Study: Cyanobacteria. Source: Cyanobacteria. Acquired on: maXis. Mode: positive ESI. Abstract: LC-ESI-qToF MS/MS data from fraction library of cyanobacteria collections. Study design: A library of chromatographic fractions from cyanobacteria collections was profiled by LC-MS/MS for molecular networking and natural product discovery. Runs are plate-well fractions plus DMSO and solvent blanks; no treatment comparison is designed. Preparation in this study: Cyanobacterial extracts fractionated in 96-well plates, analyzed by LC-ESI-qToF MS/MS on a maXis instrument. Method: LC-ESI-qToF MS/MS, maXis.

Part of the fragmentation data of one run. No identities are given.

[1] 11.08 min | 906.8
67.5 10
159.0 8
227.0 100
287.0 7
288.2 8
298.1 8
303.2 8
343.9 8
362.9 12
387.3 9
430.9 13
461.1 9
463.9 8
469.9 8
498.9 21
566.9 11
634.9 13
702.9 12
703.9 10
770.8 15
771.9 8
803.3 8
838.8 8
839.0 8
865.2 8
903.4 9
903.6 10
904.4 17

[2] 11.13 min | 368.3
55.5 6
64.3 8
102.5 6
123.2 9
167.4 7
184.9 6
216.6 7
253.8 6
253.9 6
270.6 6
282.3 72
283.3 22
284.3 7
299.3 6
301.2 5
301.2 7
308.3 20
309.3 6
310.3 6
324.3 6
326.3 44
327.3 15
328.3 6
344.2 7
349.2 8
366.2 5
368.3 100
368.4 12

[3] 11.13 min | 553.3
116.9 3
136.8 3
159.0 4
254.3 3
260.2 3
262.1 4
268.3 5
279.2 5
393.2 3
407.9 4
438.5 3
441.2 10
442.2 5
477.3 3
489.0 4
496.7 3
497.3 100
498.3 26
499.3 4
508.5 14
509.5 7
513.5 4
516.3 4
550.6 8
551.4 3
551.5 3
551.6 4
553.4 5

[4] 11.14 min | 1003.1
159.0 7
212.8 4
226.9 30
229.0 3
246.5 3
362.6 3
404.9 4
425.1 3
430.9 9
434.0 3
456.8 6
467.5 3
476.4 3
479.4 3
493.9 3
494.6 100
495.6 56
496.6 16
498.9 4
499.9 3
524.8 4
566.9 3
623.4 6
686.7 3
702.9 5
797.7 3
801.9 3
991.7 3

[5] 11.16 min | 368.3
143.5 7
171.2 6
184.9 6
186.0 8
215.2 6
218.6 7
239.2 8
241.8 7
252.9 6
253.9 6
268.6 6
282.3 100
283.3 12
301.0 7
301.2 10
308.3 14
309.3 12
310.3 7
313.3 7
326.3 42
327.3 11
350.4 6
365.2 6
366.2 8
366.4 6
368.3 94
368.4 9
368.4 15

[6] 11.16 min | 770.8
59.1 10
77.2 11
88.9 11
98.1 11
155.0 12
159.0 29
161.0 10
217.2 11
227.0 100
228.0 21
263.1 10
289.1 12
360.9 19
362.9 36
388.8 12
417.0 24
418.0 15
430.9 31
431.0 10
431.9 13
473.1 25
498.9 45
566.9 23
634.9 31
702.9 25
767.5 17
770.7 15
770.8 13

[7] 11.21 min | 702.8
77.0 9
102.2 12
147.1 15
148.2 11
159.0 32
163.0 9
189.2 9
226.5 10
227.0 77
227.0 8
228.0 11
257.1 8
289.1 10
305.1 10
345.2 40
362.9 48
417.2 8
430.9 100
498.9 24
530.5 8
565.5 8
566.9 30
634.9 15
641.2 9
669.5 13
670.0 14
699.0 9
699.8 8

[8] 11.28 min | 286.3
91.4 5
147.8 4
148.9 5
169.8 4
190.9 4
218.1 4
221.0 5
229.8 4
242.2 5
244.1 5
245.6 5
246.2 5
258.9 5
268.3 4
282.3 4
284.3 11
284.3 12
284.5 5
286.3 4
286.3 100

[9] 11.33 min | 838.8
96.9 9
159.0 14
160.0 8
168.1 9
192.6 9
227.0 100
294.9 12
362.9 40
413.2 9
430.9 44
431.9 10
437.2 8
472.9 10
494.6 12
498.9 25
502.8 9
541.8 11
566.9 52
574.9 8
634.9 27
635.9 10
702.9 40
704.9 9
722.2 9
770.9 22
793.3 8
838.6 10
838.9 11

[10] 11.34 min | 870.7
62.0 12
100.3 10
159.0 14
214.9 11
227.0 100
229.0 11
294.9 11
305.2 9
362.9 17
363.9 13
368.4 11
371.2 10
430.9 33
431.9 9
467.6 11
494.6 22
495.6 10
498.9 10
519.3 13
555.4 12
566.9 32
567.9 9
634.9 10
778.7 9
801.5 9
867.6 18
868.6 13
868.6 10

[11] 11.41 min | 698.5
115.1 5
159.0 11
161.2 5
170.8 5
194.7 5
227.0 38
294.9 10
362.9 16
363.9 8
371.2 5
382.9 5
430.9 26
447.9 5
494.6 5
498.9 5
532.6 4
552.7 5
552.8 6
562.1 5
566.9 15
634.9 8
695.5 7
695.7 5
696.0 5
696.0 5
696.5 8
698.5 100
698.7 5

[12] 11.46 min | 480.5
201.2 6
222.1 5
227.0 9
240.3 5
242.3 5
252.9 6
254.3 5
256.3 5
256.3 4
257.3 5
280.3 5
281.9 6
299.3 4
314.8 4
343.0 5
344.0 5
410.4 5
413.1 5
415.3 6
441.3 4
477.4 5
480.4 4
480.6 100
480.6 4

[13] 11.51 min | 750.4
159.0 4
214.2 3
226.9 2
227.0 8
311.9 4
362.9 3
411.1 3
417.9 3
430.9 8
437.2 2
494.6 3
495.6 4
534.6 2
615.6 3
653.3 7
686.3 3
709.4 100
710.4 54
711.4 51
712.4 22
713.4 11
746.8 4
747.5 12
747.8 3
748.5 10
748.9 4
750.4 5
750.5 4

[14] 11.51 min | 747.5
173.1 4
193.1 4
201.0 7
227.0 21
336.9 5
412.8 4
459.3 6
460.3 4
472.9 4
475.3 6
494.6 8
498.9 8
540.9 5
591.4 4
608.9 5
612.4 4
625.0 4
709.4 100
710.4 41
710.5 5
710.6 4
711.4 21
712.4 5
745.0 4
745.5 5
745.8 4
747.5 26
747.9 4

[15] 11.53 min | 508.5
47.3 2
146.1 2
189.6 2
220.4 2
226.9 7
256.3 9
257.3 2
270.3 3
282.3 2
284.3 3
285.3 2
294.8 2
354.4 2
355.5 2
371.1 2
371.2 5
428.5 2
435.4 2
439.1 4
446.2 2
506.6 3
506.7 2
508.3 2
508.4 2
508.5 93
508.6 100
508.7 3
508.8 2

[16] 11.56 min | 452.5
135.0 7
161.0 7
212.2 7
228.0 6
242.3 6
249.1 6
313.7 7
316.7 7
343.1 6
352.8 6
362.9 8
371.2 16
385.2 7
408.2 8
408.9 8
413.7 8
436.5 6
450.4 8
450.5 6
452.2 7
452.3 7
452.3 6
452.5 100
452.6 8

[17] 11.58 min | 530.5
91.0 4
156.0 3
159.0 13
164.9 3
198.3 4
208.0 4
227.0 93
243.9 4
285.1 4
326.9 4
329.3 3
359.2 4
362.9 7
398.4 5
404.9 3
430.9 7
440.9 3
454.4 3
460.5 4
464.4 4
527.8 4
528.5 18
528.9 4
530.3 4
530.4 12
530.5 4
530.5 100
530.9 4

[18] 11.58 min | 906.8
138.1 9
159.0 30
227.0 100
227.9 8
230.0 7
350.1 8
362.9 33
363.0 7
363.9 8
430.9 40
498.9 8
499.9 7
566.9 18
580.4 7
634.9 28
635.9 8
635.9 9
636.9 9
702.9 24
703.9 11
704.9 10
770.9 43
771.5 8
771.8 7
773.0 8
838.8 8
904.6 10
906.8 10

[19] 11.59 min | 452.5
198.2 7
216.9 7
227.0 25
257.1 8
257.3 10
292.2 10
304.9 9
334.9 7
343.1 7
381.3 9
413.3 6
414.7 8
452.3 8
452.5 100

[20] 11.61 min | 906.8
68.2 5
159.0 14
163.3 5
218.9 5
226.9 100
228.0 8
228.1 7
229.0 5
294.9 7
296.9 6
338.8 5
362.9 15
401.2 5
430.9 8
432.9 6
439.1 6
447.9 5
498.9 9
523.6 5
537.2 5
566.9 15
615.5 5
634.9 19
702.9 7
770.9 22
771.8 5
801.3 6
838.8 8

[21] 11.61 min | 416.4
60.3 6
160.3 8
373.2 7
413.3 5
413.4 5
414.3 6
416.4 100

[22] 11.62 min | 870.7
91.0 8
145.6 7
159.0 7
227.0 100
242.9 8
294.9 7
311.3 9
315.2 7
362.9 17
387.3 7
394.4 14
430.9 17
437.3 7
489.8 7
494.6 20
498.9 12
522.6 10
566.9 8
634.9 24
635.9 8
636.9 7
685.4 7
702.9 17
715.8 7
868.6 7
870.6 8
870.7 14
870.8 11

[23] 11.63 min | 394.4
144.1 7
159.0 20
181.0 5
189.1 6
206.7 6
226.9 19
228.0 8
256.3 6
281.2 5
284.3 7
329.2 8
330.2 6
331.2 5
333.2 6
346.5 6
350.8 7
363.0 6
369.1 6
371.4 9
392.2 6
392.4 7
394.2 4
394.2 6
394.4 100

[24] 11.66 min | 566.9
91.0 9
116.7 8
159.0 53
216.6 10
216.9 8
227.0 100
228.0 9
240.3 8
243.9 9
265.2 8
282.3 9
283.3 8
294.9 20
301.3 8
330.4 8
362.9 52
363.9 12
430.9 46
431.9 7
433.3 10
492.5 12
510.6 11
522.6 11
527.5 9
564.6 23
565.1 8
566.6 15
566.9 8

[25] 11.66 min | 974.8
159.0 10
227.0 26
295.0 9
362.9 23
363.9 4
364.9 5
430.9 25
431.9 5
469.9 4
494.6 100
494.7 5
494.7 6
495.6 45
498.9 15
504.4 5
510.1 5
566.9 9
676.9 5
702.9 8
731.8 5
787.9 4
838.8 21
839.8 5
874.1 5
888.8 5
906.8 11
952.8 5
974.8 13

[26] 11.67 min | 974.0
131.7 6
159.0 12
227.0 61
228.0 8
294.9 10
295.0 5
323.7 5
353.7 6
362.9 20
363.9 5
373.4 5
430.9 17
431.9 8
454.5 5
490.9 5
494.6 100
494.6 7
495.6 37
496.6 10
500.9 5
566.9 6
634.9 6
648.8 5
702.9 19
770.8 6
797.8 6
838.8 16
906.8 10

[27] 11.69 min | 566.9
119.9 8
159.0 44
225.1 7
227.0 100
228.0 14
228.9 6
240.3 12
256.3 7
265.1 8
294.9 24
335.2 6
352.9 8
362.9 40
363.9 9
372.4 7
430.9 6
430.9 58
431.9 9
495.6 6
519.1 7
521.6 12
524.6 6
530.5 6
548.6 8
563.9 7
564.6 7
566.5 7
566.6 15

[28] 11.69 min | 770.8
157.0 7
159.0 27
160.0 8
202.1 6
209.2 6
215.9 6
227.0 100
228.0 7
290.2 7
300.7 6
362.9 26
366.9 6
430.9 29
462.8 6
462.9 9
464.8 6
467.4 8
478.8 7
482.5 6
485.4 8
494.8 6
498.9 32
514.3 6
554.3 6
566.9 25
634.9 32
702.9 14
703.4 6

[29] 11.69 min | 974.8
107.0 5
227.0 26
294.9 9
295.8 6
362.9 12
363.9 6
430.8 7
430.9 41
432.9 9
442.3 6
494.6 100
495.6 20
497.6 8
498.4 5
498.9 17
558.9 5
566.9 11
592.3 5
702.9 8
770.8 7
799.8 6
838.8 14
838.9 5
839.2 6
907.9 6
940.2 6
968.0 5
974.8 7

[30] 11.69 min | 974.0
89.0 5
126.4 6
159.0 8
226.9 36
294.9 5
299.9 5
319.2 5
338.1 5
346.1 5
362.9 19
430.9 19
437.2 5
439.2 6
467.5 6
494.6 100
495.6 39
496.6 11
498.9 7
522.6 5
531.7 7
628.0 5
646.8 5
702.9 21
770.8 11
838.8 14
839.8 6
970.9 5
973.8 5

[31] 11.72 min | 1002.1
226.0 9
227.0 31
242.9 11
266.0 10
275.1 10
286.2 9
336.9 11
362.9 23
374.9 8
430.9 17
460.9 10
480.5 13
494.6 35
495.6 27
496.6 8
521.4 8
522.6 100
522.7 14
523.6 39
523.9 9
524.6 12
524.6 10
559.4 8
566.9 19
613.9 9
621.4 11
634.9 10
838.8 19

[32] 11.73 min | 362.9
59.7 4
64.3 3
65.6 4
107.7 3
108.7 4
157.0 3
159.0 97
160.0 7
210.2 3
212.7 4
219.2 3
226.9 3
227.0 100
228.0 8
250.9 4
286.3 3
293.2 3
294.9 4
297.1 4
328.3 3
360.2 3
361.2 4
361.2 3
361.2 9
362.7 9
363.2 4
363.2 4
363.2 6

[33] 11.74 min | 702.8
98.0 6
116.4 8
125.3 7
143.2 7
154.0 10
159.0 47
221.1 8
227.0 85
228.0 10
259.4 6
280.1 7
289.1 7
294.9 11
329.2 7
362.9 31
401.9 7
416.4 7
430.9 100
433.2 7
494.6 11
498.9 31
567.9 9
699.0 11
699.5 11
699.6 7
700.0 7
700.4 9
702.6 7

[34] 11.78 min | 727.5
48.0 3
214.7 3
227.0 12
270.0 3
294.9 3
300.1 3
320.9 4
376.3 3
422.8 3
430.9 10
447.9 3
477.0 3
494.6 4
641.0 4
660.8 4
665.6 3
684.8 3
685.4 41
686.4 19
687.4 7
698.5 3
702.9 3
703.4 3
719.9 3
725.5 4
725.8 3
727.2 3
727.5 100

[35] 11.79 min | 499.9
83.2 4
159.0 18
161.0 4
200.1 3
227.0 100
227.0 5
229.0 4
231.0 4
294.9 7
295.0 3
297.1 3
330.3 4
362.9 16
363.9 5
364.9 6
393.3 4
394.3 3
409.2 4
412.9 4
413.2 3
430.9 11
459.0 4
463.8 6
495.0 3
496.2 3
496.6 37
497.6 18
499.5 5

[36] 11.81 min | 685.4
159.0 1
216.9 1
227.0 3
301.2 1
338.9 1
362.9 1
430.9 1
433.4 1
448.0 1
466.2 1
475.1 1
479.1 1
496.3 1
521.8 1
522.6 1
522.6 1
587.6 1
634.9 1
645.5 1
664.4 1
665.4 1
682.6 1
682.7 1
683.3 1
685.3 1
685.3 1
685.4 100
685.7 1

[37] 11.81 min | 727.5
123.1 1
135.0 2
227.0 6
252.9 2
320.9 2
364.6 2
446.0 2
478.5 1
498.9 2
522.2 2
548.5 2
557.4 2
622.0 2
643.9 2
669.6 3
685.2 2
685.4 100
686.4 38
687.4 2
687.4 13
688.4 3
689.5 2
704.4 2
723.5 2
725.0 2
725.5 2
727.5 36
727.9 1

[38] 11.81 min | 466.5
91.0 5
223.2 7
226.9 5
226.9 21
228.2 5
242.3 8
243.3 5
266.0 6
308.8 9
333.1 6
365.5 6
430.9 6
445.2 6
463.3 6
463.8 5
464.0 5
464.5 11
466.3 12
466.4 5
466.4 6
466.5 100

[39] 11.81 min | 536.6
93.1 5
137.1 6
144.6 5
226.9 12
237.0 5
240.3 5
254.3 9
256.3 6
268.3 5
270.3 5
271.3 5
282.3 6
284.3 14
298.3 5
299.1 5
336.9 5
355.4 5
363.8 5
371.2 9
405.0 4
440.2 6
441.3 6
481.2 5
489.8 4
523.7 5
533.6 5
534.6 7
536.6 100

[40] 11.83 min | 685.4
226.9 1
685.4 100

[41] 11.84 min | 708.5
159.0 8
174.9 4
201.0 5
227.0 14
383.1 5
427.2 4
439.2 21
472.9 5
495.3 72
496.3 21
497.3 8
519.3 4
551.3 41
552.3 17
553.3 4
575.9 4
607.4 13
608.4 4
609.4 4
642.7 4
663.5 64
664.5 34
665.5 17
704.4 4
705.4 4
705.5 5
706.8 4
708.5 100

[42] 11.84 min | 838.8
91.6 6
135.1 6
158.1 4
173.1 4
174.4 4
175.1 5
176.1 5
216.9 6
227.0 100
228.0 7
235.2 5
294.9 9
295.9 4
321.0 6
345.2 4
362.9 12
430.9 18
449.1 4
498.9 10
566.9 24
567.9 11
568.9 5
634.9 10
702.9 24
703.9 6
770.9 10
775.4 5
838.8 7

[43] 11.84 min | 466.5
82.9 4
94.0 4
124.2 4
133.1 5
146.1 5
150.8 4
159.0 5
160.0 6
214.3 4
215.4 5
226.9 6
241.0 5
242.2 5
243.3 4
331.0 5
331.2 6
362.9 5
390.3 4
423.5 4
429.3 5
430.9 5
463.4 4
464.3 3
464.5 6
466.3 10
466.5 100
466.8 8

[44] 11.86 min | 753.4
45.1 5
159.0 5
201.0 5
222.1 5
227.0 14
311.9 5
322.9 5
362.9 5
446.9 5
515.8 6
523.8 5
619.3 6
656.3 6
685.4 100
685.5 6
686.4 32
687.4 7
688.5 8
709.4 39
710.1 5
710.4 27
711.4 51
712.4 16
713.4 11
749.5 7
750.5 7
751.6 8
753.4 12

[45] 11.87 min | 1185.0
48.0 6
227.0 14
242.9 5
285.0 5
303.0 5
320.9 5
362.9 7
377.3 5
388.8 4
430.9 5
446.9 5
522.6 100
523.6 36
524.6 11
545.9 6
620.5 6
641.1 4
663.9 4
685.4 9
702.9 5
712.4 5
976.8 5
1082.8 5
1097.4 5
1153.8 5
1184.7 4
1185.0 12
1185.1 8

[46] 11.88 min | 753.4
60.4 3
94.1 3
110.3 3
136.1 3
159.0 4
227.0 10
362.9 6
419.3 3
419.8 3
430.9 8
431.9 3
447.9 3
498.9 4
685.4 100
686.4 40
687.4 10
703.5 3
709.4 38
710.4 30
711.4 33
712.4 12
713.4 4
749.5 3
749.5 4
750.5 4
751.5 4
751.5 3
753.4 14

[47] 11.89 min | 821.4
71.6 10
146.1 9
157.0 7
157.1 9
157.1 8
161.1 8
162.1 14
226.9 14
228.0 8
242.9 12
284.9 8
362.9 12
430.9 15
437.2 10
495.2 7
514.9 8
566.9 9
592.9 9
684.1 7
685.4 100
686.1 7
686.4 58
690.0 7
704.5 7
723.5 7
817.6 7
818.0 7
819.8 8

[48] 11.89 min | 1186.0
159.0 6
227.0 14
270.0 5
353.1 5
362.9 8
369.0 6
439.2 8
442.9 6
472.9 8
495.3 5
522.6 100
523.6 36
524.6 11
531.8 5
583.9 7
634.9 6
643.1 7
685.4 6
701.4 6
702.8 7
783.0 5
923.8 6
996.7 5
1035.3 6
1102.3 7
1106.8 8
1184.4 6
1186.1 19

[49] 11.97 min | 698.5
159.0 11
183.6 7
216.9 6
219.2 6
226.3 7
227.0 100
228.0 9
242.0 6
294.9 10
362.9 43
363.0 6
413.3 6
417.2 7
430.1 8
430.9 46
431.9 8
450.3 7
498.9 14
524.9 8
566.9 21
567.9 6
624.9 7
634.9 12
641.1 6
661.4 9
695.6 6
696.0 7
698.5 44

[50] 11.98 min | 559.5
159.0 5
216.9 5
221.0 7
227.0 12
282.3 5
284.0 6
297.4 5
324.9 8
330.8 5
331.2 5
338.4 6
352.9 8
357.2 6
358.1 6
362.9 5
415.3 5
417.1 6
502.9 5
509.4 6
515.3 5
516.5 10
525.0 7
525.3 6
541.5 5
556.3 7
559.1 8
559.4 10
559.5 100

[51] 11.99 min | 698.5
129.9 9
159.0 23
216.9 7
218.9 16
227.0 100
233.1 7
271.0 7
284.9 8
311.3 7
362.9 30
364.9 8
371.2 9
423.0 7
430.9 48
437.2 10
456.9 8
471.4 8
498.9 12
515.9 7
521.0 10
566.9 34
626.4 8
634.7 10
634.9 20
640.6 9
655.0 9
696.0 7
698.5 25
